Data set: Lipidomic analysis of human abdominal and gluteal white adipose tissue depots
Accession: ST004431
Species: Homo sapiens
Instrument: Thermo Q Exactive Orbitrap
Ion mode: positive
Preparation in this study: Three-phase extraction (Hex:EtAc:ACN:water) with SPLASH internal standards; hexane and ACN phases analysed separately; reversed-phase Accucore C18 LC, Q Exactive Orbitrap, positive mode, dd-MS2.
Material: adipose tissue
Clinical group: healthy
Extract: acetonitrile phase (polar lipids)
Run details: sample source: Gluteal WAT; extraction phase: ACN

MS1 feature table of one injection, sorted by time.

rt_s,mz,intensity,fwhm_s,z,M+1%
620,792.4918,2.6e5,11,-,-
620,328.0817,1.1e5,35,-,-
620,394.3015,1.1e5,27,-,-
623,778.0738,6.0e5,14,2,85
623,776.0986,5.4e5,11,-,-
623,766.6334,3.7e5,13,-,-
623,531.4873,2.4e5,14,-,-
623,804.5900,2.3e5,14,-,-
623,882.5589,2.1e5,16,-,-
623,834.5555,1.4e5,22,-,-
623,530.4060,1.1e5,57,-,-
623,497.4567,9.8e4,30,-,-
623,265.1799,8.2e4,33,-,-
623,356.9094,7.9e4,19,-,-
623,626.5370,7.5e4,19,-,-
625,860.5717,5.3e5,16,1,37
625,791.0802,4.5e5,11,-,-
625,911.5706,4.3e5,14,1,44
625,751.6035,4.1e5,11,-,-
625,764.6041,3.0e5,11,2,103
625,785.0564,2.2e5,13,-,-
625,979.5577,1.8e5,13,-,-
625,716.4952,1.4e5,11,-,-
625,895.5459,1.3e5,13,-,-
625,612.5571,1.1e5,44,-,-
625,300.2020,8.2e4,22,-,-
625,682.6009,7.8e4,16,-,-
628,429.3736,5.3e5,16,-,-
628,862.5564,2.4e5,16,-,-
628,275.2584,9.5e4,33,-,-
628,375.3225,9.1e4,22,-,-
628,504.8585,7.0e4,19,-,-
631,882.6069,4.0e5,11,-,-
631,493.3510,2.1e5,41,-,-
631,819.5716,1.9e5,16,-,-
631,834.2200,1.9e5,19,1,75
631,522.3853,1.8e5,46,-,-
631,802.5586,1.7e5,11,-,-
631,531.4425,1.3e5,27,-,-
631,454.2929,1.1e5,44,-,-
631,436.8712,1.1e5,27,-,-
631,267.1722,1.0e5,454,-,-
631,294.2408,1.0e5,35,-,-
631,333.3001,8.0e4,19,-,-
631,388.3425,7.7e4,11,-,-
633,473.3997,4.7e5,16,1,38
633,736.5295,3.3e5,16,-,-
633,822.5999,1.8e5,38,1,60
633,488.8733,1.7e5,44,-,-
633,469.3295,1.4e5,46,-,-
633,379.9169,1.3e5,41,-,-
633,634.8774,1.1e5,27,-,-
633,304.1545,8.4e4,30,-,-
633,433.3325,7.9e4,27,-,-
636,780.6320,5.8e5,19,1,45
636,739.5749,2.9e5,19,-,-
636,659.2876,1.8e5,134,-,-
636,546.4872,1.8e5,11,-,-
636,352.2463,1.3e5,33,-,-
636,437.8761,1.1e5,14,-,-
636,302.1447,1.0e5,30,-,-
636,339.2895,9.2e4,60,-,-
639,442.3019,9.8e4,46,-,-
642,742.6310,5.8e5,21,-,-
642,858.5609,5.1e5,16,1,43
642,742.6651,3.5e5,19,-,-
642,900.5316,2.2e5,19,1,61
642,714.5389,2.1e5,19,-,-
642,862.4921,2.1e5,19,-,-
642,511.4729,1.4e5,35,-,-
642,820.5813,1.0e5,16,-,-
644,600.5211,4.7e5,27,1,46
644,587.4658,3.7e5,27,-,-
644,762.5442,3.2e5,13,-,-
644,904.4664,3.1e5,11,-,-
644,561.4500,2.9e5,21,-,-
644,685.3751,2.5e5,16,-,-
644,583.5118,2.1e5,16,-,-
644,563.4677,2.0e5,11,-,-
644,376.3066,1.2e5,530,-,-
644,968.5198,1.2e5,11,-,-
644,674.4122,1.1e5,68,-,-
644,526.3617,1.1e5,37,-,-
644,371.3273,9.6e4,38,-,-
647,721.5082,5.8e5,13,-,-
647,731.4936,5.5e5,13,1,57
647,607.3924,5.4e5,11,-,-
647,836.4806,5.2e5,13,1,48
647,753.5421,4.9e5,16,-,-
647,802.5739,4.5e5,16,1,51
647,593.4189,4.5e5,16,-,-
647,605.5507,3.7e5,19,-,-
647,668.6198,2.8e5,19,1,43
647,753.4243,2.4e5,13,-,-
647,706.4965,2.3e5,11,-,-
647,1040.6981,2.2e5,11,-,-
647,924.4944,1.9e5,13,-,-
647,826.4505,1.8e5,11,-,-
647,383.3160,1.5e5,21,-,-
647,802.5148,1.1e5,11,-,-
647,513.4199,9.6e4,21,-,-
650,856.5072,4.6e5,16,1,47
650,1075.7125,2.3e5,13,1,68
650,1045.6521,1.9e5,11,-,-
650,328.2485,8.3e4,24,-,-
652,856.5841,3.6e5,19,1,67
652,355.0702,1.3e5,24,-,-
652,528.4997,1.1e5,32,-,-
652,364.3425,1.0e5,49,-,-
652,615.9571,9.4e4,46,-,-
655,358.3683,1.2e5,27,-,-
655,389.2548,9.8e4,32,-,-
655,469.3298,9.5e4,13,-,-
655,425.1352,8.5e4,16,-,-
658,608.5261,3.2e5,13,1,43
658,582.5111,2.4e5,27,-,-
658,533.4553,2.0e5,19,-,-
658,368.8835,1.5e5,16,-,-
658,806.6061,1.2e5,24,-,-
658,319.2846,7.7e4,21,-,-
660,770.5106,5.1e5,13,1,42
660,613.4814,3.5e5,11,-,-
660,834.5593,3.2e5,11,1,39
660,522.3854,1.5e5,134,-,-
660,352.2464,1.2e5,13,-,-
660,553.3907,1.0e5,13,-,-
660,259.1328,9.1e4,11,-,-
660,565.3880,8.6e4,19,-,-
660,661.5044,7.9e4,11,-,-
663,812.4791,5.3e5,11,1,44
663,838.6268,4.0e5,29,1,33
663,880.4664,2.7e5,11,-,-
663,829.4720,1.9e5,11,-,-
663,550.4172,1.5e5,16,-,-
663,859.5627,8.6e4,11,-,-
666,730.5392,2.7e5,16,1,53
666,324.2172,9.7e4,19,-,-
668,550.2180,5.2e5,13,1,44
668,775.0727,2.4e5,13,-,-
668,774.0623,2.3e5,11,-,-
668,787.0683,2.0e5,13,-,-
668,598.5052,1.4e5,13,-,-
668,779.0796,1.3e5,19,-,-
668,1054.5185,1.2e5,13,-,-
668,603.4602,1.1e5,13,-,-
671,986.5284,4.2e5,16,1,37
671,902.5182,2.7e5,16,-,-
671,880.5370,2.2e5,16,-,-
671,908.5144,2.2e5,16,-,-
671,935.5297,1.6e5,16,-,-
671,976.5008,1.3e5,16,-,-
674,848.5584,6.0e5,13,1,48
674,809.0818,5.3e5,13,-,-
674,820.5817,3.3e5,16,-,-
674,634.5412,3.0e5,13,-,-
674,917.5595,2.4e5,13,-,-
674,759.0746,2.3e5,13,-,-
674,811.6832,2.2e5,13,-,-
674,782.0602,1.8e5,16,-,-
674,639.4971,1.6e5,21,-,-
674,883.5191,1.5e5,11,-,-
674,288.2537,1.1e5,29,-,-
674,460.3641,9.4e4,29,-,-
674,615.4876,8.1e4,27,-,-
674,390.3219,8.0e4,21,-,-
676,753.5631,4.9e5,19,1,31
676,858.5995,3.6e5,16,1,45
676,783.6357,2.8e5,29,-,-
676,795.0676,2.2e5,16,-,-
676,546.4558,2.1e5,13,-,-
679,809.6508,3.6e5,29,-,-
679,759.6084,2.5e5,11,-,-
679,768.0797,1.9e5,14,-,-
679,892.5344,1.5e5,29,-,-
682,520.5099,5.2e5,11,1,32
682,659.4816,1.0e5,19,-,-
682,661.5035,9.4e4,11,-,-
682,553.3915,9.0e4,37,-,-
684,766.5367,5.7e5,16,-,-
684,788.5151,1.4e5,11,-,-
684,822.5809,1.1e5,14,-,-
684,253.1801,9.7e4,19,-,-
687,782.6033,5.2e5,19,1,52
687,819.6098,3.3e5,19,-,-
687,736.5280,1.6e5,32,1,75
687,804.5847,1.6e5,32,-,-
687,729.5225,1.3e5,280,-,-
687,417.3020,1.2e5,272,-,-
687,358.3687,1.1e5,310,-,-
690,786.6626,4.8e5,27,1,53
690,866.5396,3.8e5,16,-,-
690,762.5031,3.4e5,13,1,52
690,821.0859,2.4e5,27,2,142
690,688.5273,2.3e5,19,1,61
690,786.7209,2.0e5,13,-,-
690,682.3654,1.2e5,147,-,-
690,928.5327,1.1e5,16,-,-
690,1080.5317,9.4e4,13,-,-
690,363.2932,9.2e4,24,-,-
690,866.7786,8.6e4,40,-,-
